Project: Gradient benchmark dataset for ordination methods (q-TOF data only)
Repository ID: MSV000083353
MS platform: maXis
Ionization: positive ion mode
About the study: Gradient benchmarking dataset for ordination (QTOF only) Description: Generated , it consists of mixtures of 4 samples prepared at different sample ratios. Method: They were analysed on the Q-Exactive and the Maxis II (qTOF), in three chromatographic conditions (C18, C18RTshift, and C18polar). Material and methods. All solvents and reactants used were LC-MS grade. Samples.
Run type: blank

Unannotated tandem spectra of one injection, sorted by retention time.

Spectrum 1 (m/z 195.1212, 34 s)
107.0491;416 / 108.0455;34 / 119.0430;44 / 128.9627;41 / 135.0445;999 / 136.0452;103 / 161.0159;35 / 187.9275;36

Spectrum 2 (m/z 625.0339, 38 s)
289.9426;17 / 331.9545;22 / 351.9621;19 / 393.9706;41 / 413.9772;31 / 415.9712;25 / 455.9884;35 / 475.9932;39 / 477.9898;64 / 540.0070;165 / 541.0103;50 / 558.0171;54 / 622.0290;999 / 623.0327;321

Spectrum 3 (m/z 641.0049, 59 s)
455.9832;79 / 518.0193;99 / 538.0031;49 / 539.9366;51 / 540.0116;59 / 562.0027;68 / 582.0177;142 / 601.9235;58 / 601.9651;60 / 602.0219;999 / 603.0295;185 / 617.9642;93 / 637.9708;154 / 641.0004;61

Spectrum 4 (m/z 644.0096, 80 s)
289.9233;63 / 292.0247;62 / 435.9859;108 / 456.0008;76 / 538.0203;72 / 540.0057;116 / 542.0046;76 / 582.0110;141 / 602.0249;999 / 603.0125;353 / 622.0328;63 / 637.9761;78 / 639.9668;69 / 644.0125;740

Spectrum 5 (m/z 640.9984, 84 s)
373.9668;67 / 393.9634;49 / 455.9706;51 / 517.9993;127 / 540.0134;106 / 542.0062;64 / 561.9921;77 / 582.0116;142 / 601.9442;88 / 602.0267;999 / 603.0258;238 / 622.0262;84 / 637.9777;183 / 641.0034;72

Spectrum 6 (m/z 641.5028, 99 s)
332.9265;56 / 393.9727;47 / 455.9917;48 / 518.0132;84 / 538.0178;66 / 540.0076;68 / 542.0074;81 / 582.0139;165 / 602.0244;999 / 603.0214;119 / 604.0008;55 / 617.9668;50 / 637.9841;77 / 639.9707;75

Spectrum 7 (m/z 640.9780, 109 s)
245.9290;44 / 300.9856;57 / 395.9708;76 / 455.9932;109 / 493.8036;50 / 518.0159;86 / 538.0116;71 / 540.0051;129 / 582.0120;135 / 602.0231;999 / 603.0215;243 / 604.0266;43 / 619.9781;49 / 637.9736;93

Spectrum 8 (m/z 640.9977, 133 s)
310.9958;77 / 391.9872;51 / 435.9669;66 / 456.0045;58 / 518.0063;86 / 538.0154;70 / 540.0046;123 / 541.9930;66 / 562.0127;84 / 582.0192;67 / 602.0248;999 / 603.0238;135 / 617.9770;84 / 637.9747;56

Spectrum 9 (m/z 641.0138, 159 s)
167.9986;76 / 290.9339;72 / 371.9663;68 / 393.9689;75 / 395.0171;87 / 455.9925;87 / 518.0007;168 / 520.0067;72 / 538.0004;75 / 542.0057;92 / 582.0239;102 / 601.9379;96 / 602.0241;999 / 603.0214;200

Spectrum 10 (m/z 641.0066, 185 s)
211.0634;74 / 216.9122;73 / 364.9123;66 / 371.9628;70 / 374.9845;83 / 455.9855;80 / 518.0003;157 / 539.9985;76 / 542.0128;74 / 582.0323;174 / 602.0249;999 / 603.0355;204 / 622.0301;76 / 641.0147;84

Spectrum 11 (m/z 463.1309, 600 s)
207.0328;163 / 223.0653;393 / 224.0634;92 / 225.0438;945 / 226.0447;217 / 227.0271;120 / 267.0006;58 / 281.0538;107 / 283.0362;102 / 285.0148;130 / 299.0032;61 / 299.0616;999 / 300.0620;245 / 301.0638;165

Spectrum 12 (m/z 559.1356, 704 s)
147.0733;51 / 184.8946;64 / 223.0679;105 / 224.0603;61 / 225.0496;120 / 226.0440;71 / 273.9121;61 / 286.9984;57 / 301.0629;59 / 357.0746;72 / 409.7293;64 / 416.7289;51 / 557.4169;52 / 559.1328;999

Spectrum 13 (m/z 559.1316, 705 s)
223.0640;67 / 224.0581;25 / 225.0416;59 / 226.0431;22 / 227.0389;80 / 266.2832;22 / 287.0020;39 / 299.0554;23 / 300.0671;37 / 301.0648;60 / 356.0693;40 / 357.0673;34 / 358.0674;41 / 559.1325;999

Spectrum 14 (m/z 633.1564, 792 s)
184.8868;47 / 223.0666;72 / 224.0639;57 / 225.0393;86 / 227.0425;108 / 286.0090;69 / 299.0637;46 / 301.0569;105 / 355.0685;88 / 357.0685;122 / 358.0192;48 / 358.0699;144 / 360.0312;63 / 633.1470;999

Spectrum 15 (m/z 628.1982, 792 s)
223.0627;546 / 224.0654;186 / 225.0466;450 / 227.0224;144 / 281.0546;125 / 285.0094;618 / 286.0083;147 / 299.0616;669 / 300.0580;115 / 355.0693;999 / 356.0700;262 / 357.0742;198 / 359.0255;222 / 360.0292;122

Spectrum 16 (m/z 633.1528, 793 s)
223.0629;77 / 224.0659;41 / 225.0545;43 / 285.0123;43 / 286.0106;38 / 287.0037;54 / 299.0617;51 / 300.0615;36 / 301.0572;63 / 355.0649;62 / 356.0683;57 / 357.0697;99 / 358.0654;57 / 633.1505;999

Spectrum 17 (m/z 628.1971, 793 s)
223.0643;604 / 225.0441;395 / 267.0023;114 / 281.0508;114 / 285.0106;481 / 286.0117;125 / 299.0632;685 / 300.0640;201 / 355.0687;999 / 356.0708;366 / 357.0692;126 / 359.0306;235 / 360.0330;105 / 371.1019;187

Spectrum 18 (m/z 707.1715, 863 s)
134.9787;125 / 184.0710;98 / 224.0629;53 / 225.0502;65 / 286.0147;53 / 299.0671;88 / 301.0582;78 / 355.0619;101 / 356.0851;53 / 359.0313;76 / 361.0295;123 / 575.5093;69 / 597.4827;56 / 707.1694;999

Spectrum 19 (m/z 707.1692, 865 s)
134.9833;35 / 223.0645;43 / 225.0520;42 / 285.0169;26 / 287.0125;29 / 299.0617;59 / 301.0621;61 / 355.0747;45 / 356.0730;40 / 357.0708;93 / 359.0310;43 / 361.0297;50 / 373.0995;23 / 707.1710;999

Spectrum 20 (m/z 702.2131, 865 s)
167.0564;158 / 223.0632;708 / 225.0456;342 / 285.0103;412 / 299.0617;694 / 300.0620;211 / 355.0700;999 / 356.0732;359 / 357.0706;197 / 359.0316;653 / 360.0292;190 / 371.1007;152 / 373.0801;145 / 429.0900;217

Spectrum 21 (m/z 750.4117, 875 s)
184.0610;48 / 240.8691;36 / 279.1207;51 / 279.1470;46 / 309.1296;41 / 387.2083;51 / 693.3434;107 / 694.3582;47 / 709.3796;999 / 710.2951;44 / 710.3831;505 / 711.3815;539 / 712.3722;172 / 713.3064;38

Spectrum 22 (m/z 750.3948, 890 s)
184.0720;19 / 693.3506;23 / 694.3506;19 / 695.3483;27 / 709.2736;48 / 709.3794;999 / 710.2415;15 / 710.3148;22 / 710.3839;442 / 711.2292;15 / 711.3799;557 / 712.3803;174 / 713.3763;16 / 713.4195;13

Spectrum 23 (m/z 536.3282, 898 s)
147.1196;90 / 184.8889;98 / 252.9556;74 / 253.0429;904 / 254.0481;118 / 271.0551;116 / 282.2826;379 / 309.1089;836 / 310.1106;127 / 365.1692;999 / 366.1712;205 / 383.1698;73 / 421.2389;103 / 422.2242;85

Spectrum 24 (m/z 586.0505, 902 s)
297.1535;81 / 311.9433;102 / 349.1843;83 / 393.9648;213 / 411.9883;87 / 413.9702;166 / 455.9907;163 / 456.9857;93 / 475.9875;292 / 476.9871;87 / 557.9344;101 / 558.0151;999 / 559.0216;186 / 586.0458;496

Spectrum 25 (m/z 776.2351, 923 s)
223.0630;330 / 225.0430;178 / 285.0108;248 / 299.0628;609 / 300.0628;197 / 355.0710;999 / 356.0693;398 / 357.0672;192 / 359.0302;613 / 361.0248;114 / 371.0977;151 / 373.0815;111 / 429.0878;141 / 445.1154;173

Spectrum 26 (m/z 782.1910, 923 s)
124.9984;82 / 184.0735;617 / 223.0682;69 / 225.0449;117 / 286.0098;83 / 299.0650;82 / 300.0656;120 / 301.0633;110 / 355.0739;100 / 356.0690;196 / 357.0696;143 / 358.0646;131 / 359.0730;70 / 782.1876;999

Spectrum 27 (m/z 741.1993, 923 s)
149.0438;201 / 167.0553;534 / 225.0443;352 / 239.0968;320 / 281.0485;192 / 285.0137;199 / 299.0613;999 / 300.0650;242 / 301.0580;201 / 341.0191;127 / 355.0658;228 / 359.0289;771 / 360.0330;185 / 415.0343;157

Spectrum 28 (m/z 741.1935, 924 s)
149.0443;203 / 167.0559;395 / 225.0442;260 / 239.0961;340 / 281.0533;195 / 285.0109;133 / 299.0642;999 / 300.0646;268 / 301.0625;145 / 344.9784;143 / 359.0307;526 / 360.0360;141 / 415.0410;228 / 429.0895;135

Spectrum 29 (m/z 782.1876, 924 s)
184.0725;162 / 223.0656;88 / 286.0064;60 / 299.0686;116 / 301.0581;50 / 355.0692;62 / 356.0655;87 / 357.0707;199 / 358.0651;62 / 361.0293;79 / 374.0992;54 / 431.0921;53 / 432.0900;49 / 782.1899;999

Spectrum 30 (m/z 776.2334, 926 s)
167.0577;178 / 223.0655;477 / 225.0450;309 / 285.0107;373 / 299.0639;859 / 300.0601;170 / 341.0209;158 / 355.0718;999 / 356.0709;570 / 357.0694;198 / 359.0295;674 / 371.1060;190 / 373.0901;216 / 429.0872;248

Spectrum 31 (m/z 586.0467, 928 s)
109.0261;61 / 285.9522;58 / 352.9202;55 / 391.9801;67 / 393.9785;119 / 455.9890;126 / 475.9897;208 / 476.9880;54 / 477.9804;53 / 494.0046;53 / 557.9386;51 / 558.0150;999 / 559.0126;86 / 586.0413;267

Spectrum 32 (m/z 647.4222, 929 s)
109.0996;63 / 119.0837;72 / 147.1142;89 / 309.1433;89 / 363.1392;55 / 367.2551;55 / 423.1858;62 / 433.3761;72 / 479.2289;213 / 481.2058;77 / 535.2900;128 / 536.2857;64 / 592.3461;69 / 647.4255;999

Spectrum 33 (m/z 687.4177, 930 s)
95.0796;45 / 109.0995;44 / 134.9859;46 / 169.0276;54 / 190.9001;81 / 239.2430;70 / 263.2364;50 / 313.2798;47 / 335.2680;46 / 573.4932;92 / 575.5061;266 / 576.5173;85 / 685.4351;407 / 687.4141;999

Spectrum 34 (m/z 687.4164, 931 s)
123.1063;57 / 175.1402;57 / 190.9064;74 / 237.1084;61 / 239.2343;83 / 261.2191;59 / 263.2379;56 / 313.2773;102 / 573.4839;104 / 575.5030;313 / 576.5082;147 / 685.4376;715 / 685.5352;56 / 687.4119;999

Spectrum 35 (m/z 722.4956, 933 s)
148.9960;342 / 439.2045;262 / 440.2026;133 / 495.2669;999 / 496.2656;357 / 551.3259;859 / 552.3356;358 / 575.5047;79 / 597.4899;128 / 607.3895;509 / 608.3999;227 / 663.4506;303 / 664.4473;107 / 685.4294;305

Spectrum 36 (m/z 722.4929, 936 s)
439.2057;252 / 440.2062;60 / 495.2663;999 / 496.2709;376 / 497.2737;68 / 551.3288;957 / 552.3323;348 / 553.3350;70 / 607.3920;695 / 608.3960;260 / 609.3970;62 / 663.4545;333 / 664.4570;166 / 685.4337;368

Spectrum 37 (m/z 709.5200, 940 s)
134.9795;142 / 439.2116;265 / 495.2079;90 / 495.2642;895 / 496.2650;559 / 551.3257;999 / 552.3328;325 / 553.3254;77 / 597.4778;92 / 607.3930;757 / 608.3998;250 / 609.3882;87 / 663.4528;400 / 664.4528;193

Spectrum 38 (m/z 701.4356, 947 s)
96.0932;70 / 175.1430;52 / 183.1253;51 / 201.1764;52 / 209.1590;59 / 313.2710;103 / 321.1992;54 / 323.1501;53 / 337.2708;101 / 559.5195;52 / 575.4434;63 / 575.5012;334 / 576.5062;104 / 701.4300;999

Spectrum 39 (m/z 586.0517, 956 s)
99.9986;49 / 186.9588;52 / 267.9442;57 / 351.9670;61 / 352.9458;87 / 393.9709;115 / 413.9705;102 / 455.9868;101 / 475.9942;108 / 495.9997;54 / 558.0167;999 / 559.0197;130 / 560.0115;62 / 586.0536;277

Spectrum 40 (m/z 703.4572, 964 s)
95.0893;64 / 123.1211;63 / 137.1264;62 / 165.0886;65 / 190.9027;84 / 203.1482;57 / 223.0597;54 / 295.1964;54 / 355.0691;53 / 575.4976;224 / 576.4991;101 / 577.5032;76 / 701.4224;65 / 703.4536;999

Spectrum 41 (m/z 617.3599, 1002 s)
175.1127;135 / 212.9193;201 / 219.1751;999 / 220.1837;136 / 259.1689;182 / 333.1012;135 / 415.9730;231 / 455.9817;212 / 457.9840;176 / 475.9994;179 / 477.9846;299 / 539.9956;633 / 558.0186;287 / 615.5702;826
